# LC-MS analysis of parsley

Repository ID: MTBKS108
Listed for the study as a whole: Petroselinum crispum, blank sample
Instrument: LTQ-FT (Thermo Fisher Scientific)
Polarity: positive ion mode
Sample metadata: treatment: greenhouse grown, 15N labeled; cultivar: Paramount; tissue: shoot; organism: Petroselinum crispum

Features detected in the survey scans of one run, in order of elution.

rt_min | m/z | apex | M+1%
47.62 | 342.230 | 1.0e5 | -
47.62 | 476.287 | 7.3e4 | -
47.62 | 377.149 | 6.1e4 | -
47.62 | 459.149 | 5.1e4 | -
47.62 | 948.468 | 4.5e4 | -
47.62 | 468.114 | 4.5e4 | -
47.62 | 388.160 | 4.0e4 | -
47.62 | 476.178 | 3.1e4 | -
47.68 | 687.355 | 6.7e4 | -
47.68 | 523.348 | 6.2e4 | -
47.68 | 681.357 | 1.8e4 | -
47.74 | 931.436 | 4.6e4 | -
47.74 | 425.092 | 3.8e4 | -
47.74 | 850.012 | 1.9e4 | -
47.80 | 737.230 | 1.8e5 | 33
47.80 | 399.165 | 1.7e5 | 25
47.80 | 592.374 | 1.5e5 | 31
47.80 | 636.380 | 1.3e5 | 24
47.80 | 1083.266 | 6.6e4 | -
47.80 | 569.297 | 5.8e4 | -
47.80 | 681.263 | 5.3e4 | -
47.80 | 381.154 | 3.6e4 | -
47.80 | 455.132 | 3.6e4 | -
47.80 | 562.344 | 3.1e4 | -
47.80 | 568.225 | 2.7e4 | -
47.86 | 681.167 | 2.0e5 | -
47.86 | 464.249 | 1.2e5 | -
47.86 | 432.186 | 1.0e5 | -
47.86 | 542.222 | 7.9e4 | -
47.86 | 521.333 | 3.5e4 | -
47.86 | 249.060 | 2.7e4 | -
47.86 | 671.253 | 2.0e4 | -
47.93 | 486.255 | 1.6e5 | 25
47.93 | 436.218 | 1.5e5 | 22
47.93 | 507.185 | 8.5e4 | -
47.93 | 339.092 | 7.2e4 | -
47.93 | 492.243 | 5.9e4 | -
47.98 | 521.129 | 1.8e5 | -
47.98 | 266.233 | 2.6e4 | -
47.98 | 198.185 | 2.0e4 | -
48.14 | 650.269 | 3.1e4 | -
48.19 | 651.393 | 1.5e5 | -
48.19 | 130.234 | 1.1e5 | -
48.19 | 650.883 | 1.0e5 | -
48.19 | 651.474 | 8.9e4 | -
48.19 | 689.113 | 5.3e4 | -
48.19 | 650.186 | 4.9e4 | -
48.19 | 271.060 | 3.1e4 | -
48.19 | 650.391 | 2.8e4 | -
48.19 | 652.581 | 2.1e4 | -
48.23 | 641.297 | 1.6e5 | -
48.23 | 650.924 | 1.2e5 | -
48.23 | 325.833 | 4.3e4 | -
48.23 | 650.472 | 4.0e4 | -
48.23 | 649.825 | 4.0e4 | -
48.23 | 650.311 | 3.5e4 | -
48.23 | 650.433 | 3.4e4 | -
48.23 | 651.968 | 2.3e4 | -
48.28 | 650.981 | 1.5e5 | -
48.28 | 651.435 | 8.5e4 | -
48.28 | 654.312 | 6.3e4 | -
48.28 | 653.058 | 3.4e4 | -
48.37 | 523.348 | 1.1e5 | -
48.37 | 519.114 | 6.8e4 | -
48.37 | 520.316 | 3.5e4 | -
48.43 | 463.124 | 1.5e5 | -
48.48 | 652.395 | 1.0e5 | -
48.48 | 680.409 | 7.6e4 | -
48.48 | 613.328 | 4.1e4 | -
48.48 | 652.663 | 2.5e4 | -
48.48 | 324.209 | 2.0e4 | -
48.53 | 787.359 | 6.3e4 | -
48.59 | 548.234 | 2.0e5 | 27
48.59 | 643.217 | 5.3e4 | -
48.59 | 207.101 | 3.5e4 | -
48.59 | 576.268 | 2.7e4 | -
48.65 | 535.108 | 1.1e5 | -
48.72 | 754.480 | 1.8e5 | -
48.72 | 377.743 | 4.0e4 | -
48.72 | 697.362 | 2.7e4 | -
48.78 | 557.150 | 4.2e4 | -
48.78 | 277.055 | 3.6e4 | -
48.78 | 425.092 | 3.4e4 | -
48.78 | 613.244 | 2.8e4 | -
48.83 | 455.132 | 8.0e4 | -
48.83 | 464.126 | 3.5e4 | -
48.88 | 462.234 | 1.4e5 | 32
48.88 | 492.245 | 4.0e4 | -
48.93 | 293.128 | 5.1e4 | -
48.93 | 725.292 | 3.1e4 | -
48.98 | 680.423 | 1.4e5 | 56
48.98 | 644.349 | 7.3e4 | -
48.98 | 289.238 | 3.2e4 | -
49.02 | 564.340 | 6.4e4 | 32
49.07 | 518.224 | 7.9e4 | -
49.13 | 1365.328 | 6.4e4 | -
49.13 | 682.052 | 5.7e4 | -
49.13 | 680.960 | 4.6e4 | -
49.13 | 680.913 | 3.9e4 | -
49.13 | 681.989 | 2.2e4 | -
49.20 | 798.507 | 7.9e4 | -
49.20 | 565.121 | 4.8e4 | -
49.20 | 136.237 | 2.8e4 | -
49.27 | 523.349 | 1.4e5 | -
49.27 | 467.095 | 1.4e5 | -
49.27 | 474.198 | 7.8e4 | -
49.27 | 466.265 | 7.0e4 | -
49.27 | 460.311 | 5.7e4 | -
49.27 | 700.210 | 4.8e4 | -
49.27 | 451.121 | 4.7e4 | -
49.27 | 249.206 | 4.0e4 | -
49.27 | 681.470 | 2.7e4 | -
49.27 | 136.438 | 2.0e4 | -
49.27 | 249.061 | 1.7e4 | -
49.33 | 393.118 | 2.1e5 | -
49.33 | 464.249 | 8.8e4 | -
49.33 | 721.243 | 8.0e4 | -
49.33 | 488.177 | 6.7e4 | -
49.40 | 1334.315 | 3.2e4 | -
49.47 | 717.351 | 1.8e5 | -
49.47 | 538.360 | 6.4e4 | -
49.47 | 521.333 | 5.6e4 | -
49.47 | 510.255 | 5.6e4 | -
49.47 | 643.211 | 4.1e4 | -
49.47 | 594.237 | 3.6e4 | -
49.53 | 596.253 | 3.5e4 | -
49.53 | 655.251 | 2.0e4 | -
49.60 | 608.370 | 7.2e4 | -
49.60 | 1301.301 | 4.7e4 | -
49.60 | 436.218 | 4.5e4 | -
49.66 | 1417.318 | 1.4e5 | -
49.66 | 484.276 | 4.5e4 | -
49.66 | 736.949 | 2.5e4 | -
49.73 | 1387.305 | 1.2e5 | 70
49.73 | 425.093 | 9.3e4 | -
49.73 | 1418.340 | 7.3e4 | 77
49.73 | 775.112 | 2.6e4 | -
49.73 | 738.027 | 2.1e4 | -
49.80 | 584.255 | 1.4e5 | -
49.80 | 530.187 | 8.9e4 | -
49.80 | 440.249 | 8.2e4 | -
49.80 | 607.166 | 7.8e4 | -
49.80 | 476.250 | 5.6e4 | -
49.80 | 513.157 | 4.2e4 | -
49.80 | 504.280 | 3.1e4 | -
49.89 | 995.306 | 9.4e4 | -
49.89 | 545.203 | 8.3e4 | -
49.89 | 483.135 | 5.0e4 | -
49.89 | 654.300 | 4.9e4 | -
49.89 | 472.144 | 3.6e4 | -
49.89 | 435.129 | 2.9e4 | -
49.96 | 361.721 | 2.1e5 | -
49.96 | 379.239 | 1.2e5 | -
49.96 | 761.377 | 1.0e5 | -
49.96 | 705.410 | 9.0e4 | -
49.96 | 353.208 | 8.2e4 | -
49.96 | 565.155 | 6.4e4 | 30
50.05 | 504.338 | 9.6e4 | -
50.05 | 609.347 | 7.2e4 | -
50.05 | 295.103 | 4.4e4 | -
50.05 | 549.288 | 3.9e4 | -
50.05 | 626.376 | 3.4e4 | -
50.05 | 1302.308 | 2.9e4 | -
50.05 | 487.194 | 2.5e4 | -
50.05 | 772.435 | 1.7e4 | -
50.11 | 449.239 | 1.8e5 | -
50.11 | 486.255 | 1.2e5 | -
50.11 | 317.196 | 9.4e4 | -
50.11 | 464.249 | 9.1e4 | -
50.11 | 538.359 | 6.5e4 | 31
50.11 | 398.238 | 5.8e4 | -
50.11 | 339.092 | 3.6e4 | -
50.11 | 623.255 | 1.7e4 | -
50.18 | 462.233 | 1.9e5 | 25
50.18 | 730.350 | 1.6e5 | 38
50.18 | 521.332 | 7.6e4 | -
50.18 | 474.161 | 4.7e4 | -
50.18 | 535.108 | 4.3e4 | -
50.18 | 445.206 | 2.3e4 | -
50.25 | 553.156 | 8.7e4 | -
50.25 | 683.385 | 6.6e4 | 33
50.32 | 755.407 | 3.1e4 | -
50.32 | 442.013 | 2.8e4 | -
50.32 | 1381.214 | 2.7e4 | -
50.32 | 407.083 | 1.6e4 | -
50.39 | 401.253 | 1.8e5 | 41
50.39 | 1169.266 | 1.6e5 | 55
50.39 | 383.734 | 1.5e5 | -
50.39 | 436.218 | 1.0e5 | -
50.39 | 425.093 | 6.1e4 | -
50.39 | 483.186 | 5.4e4 | -
50.39 | 500.213 | 4.5e4 | -
50.39 | 519.006 | 3.4e4 | -
50.46 | 440.248 | 6.5e4 | -
50.46 | 613.903 | 3.3e4 | -
50.46 | 271.060 | 3.2e4 | -
50.46 | 419.189 | 2.2e4 | -
50.52 | 1285.271 | 6.4e4 | 90
50.52 | 476.247 | 3.0e4 | -
50.52 | 519.240 | 2.7e4 | -
